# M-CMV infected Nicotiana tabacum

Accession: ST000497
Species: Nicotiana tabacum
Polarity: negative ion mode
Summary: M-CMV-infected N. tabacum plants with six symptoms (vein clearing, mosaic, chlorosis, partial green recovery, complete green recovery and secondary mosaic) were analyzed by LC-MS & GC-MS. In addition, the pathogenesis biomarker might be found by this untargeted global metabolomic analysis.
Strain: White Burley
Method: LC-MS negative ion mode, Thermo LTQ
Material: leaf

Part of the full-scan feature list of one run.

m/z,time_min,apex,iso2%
479.5,5.46,1.6e3,-
523.5,5.46,1.5e3,-
725.7,5.46,1.4e3,-
953.5,5.47,4.0e3,-
632.9,5.47,3.6e3,-
263.3,5.47,3.6e3,-
814.8,5.47,3.0e3,-
958.3,5.47,2.2e3,-
878.6,5.47,1.3e3,-
808.8,5.48,2.4e3,-
456.5,5.48,2.4e3,-
837.8,5.48,1.9e3,-
120.0,5.48,1.7e3,-
687.6,5.48,1.1e3,-
777.4,5.48,5.5e3,-
815.9,5.48,4.0e3,-
369.5,5.48,3.1e3,-
551.0,5.48,2.3e3,-
457.2,5.48,2.0e3,-
235.3,5.49,3.4e3,-
667.3,5.49,3.2e3,-
513.4,5.49,3.0e3,-
550.5,5.49,2.7e3,-
690.2,5.49,2.5e3,-
499.4,5.49,2.5e3,-
722.5,5.49,2.1e3,-
952.2,5.49,1.9e3,-
174.1,5.49,1.7e3,-
191.1,5.49,1.5e3,-
957.4,5.50,5.1e3,-
927.6,5.50,4.8e3,-
408.5,5.50,4.7e3,-
816.7,5.50,4.6e3,-
671.8,5.50,4.3e3,-
956.4,5.50,3.6e3,-
812.6,5.50,3.3e3,-
144.2,5.50,3.2e3,-
988.5,5.50,2.3e3,-
708.0,5.50,2.1e3,-
439.6,5.50,2.0e3,-
724.3,5.50,1.8e3,-
324.5,5.50,1.7e3,-
312.7,5.50,1.7e3,-
757.1,5.50,1.6e3,-
211.2,5.50,1.6e3,-
395.4,5.50,5.9e3,-
248.3,5.50,5.9e3,-
683.5,5.50,5.5e3,-
784.5,5.50,5.4e3,-
684.5,5.50,5.4e3,-
399.7,5.50,5.2e3,-
625.2,5.50,4.6e3,-
396.5,5.50,4.5e3,-
474.5,5.50,4.4e3,-
822.9,5.50,2.8e3,-
372.3,5.50,2.7e3,-
724.7,5.50,2.6e3,-
668.9,5.51,3.0e3,-
900.7,5.51,2.5e3,-
197.1,5.51,2.2e3,-
85.0,5.51,2.0e3,-
966.0,5.51,1.8e3,-
929.5,5.51,1.4e3,-
337.4,5.52,6.2e3,-
371.2,5.52,5.3e3,-
691.1,5.52,4.9e3,-
695.5,5.52,4.8e3,-
467.5,5.52,3.1e3,-
453.5,5.52,1.6e3,-
108.0,5.52,1.3e3,-
673.2,5.52,3.9e3,-
637.6,5.52,3.5e3,-
599.4,5.52,3.1e3,-
551.7,5.52,2.9e3,-
952.7,5.52,2.7e3,-
682.5,5.52,2.4e3,-
664.1,5.52,2.3e3,-
471.5,5.52,2.0e3,-
879.6,5.52,1.9e3,-
911.0,5.52,1.6e3,-
364.6,5.52,1.5e3,-
996.4,5.52,1.1e3,-
597.5,5.53,6.6e3,-
953.7,5.53,5.4e3,-
415.1,5.53,4.8e3,-
460.7,5.53,4.6e3,-
523.5,5.53,4.2e3,-
355.4,5.53,3.9e3,-
672.6,5.53,3.8e3,-
109.0,5.53,3.7e3,-
387.2,5.53,3.3e3,-
553.6,5.53,2.8e3,-
90.0,5.53,2.8e3,-
673.7,5.53,2.8e3,-
182.4,5.53,2.3e3,-
292.5,5.53,2.0e3,-
496.5,5.54,6.1e3,-
374.3,5.54,5.5e3,-
408.1,5.54,3.4e3,-
354.7,5.54,3.0e3,-
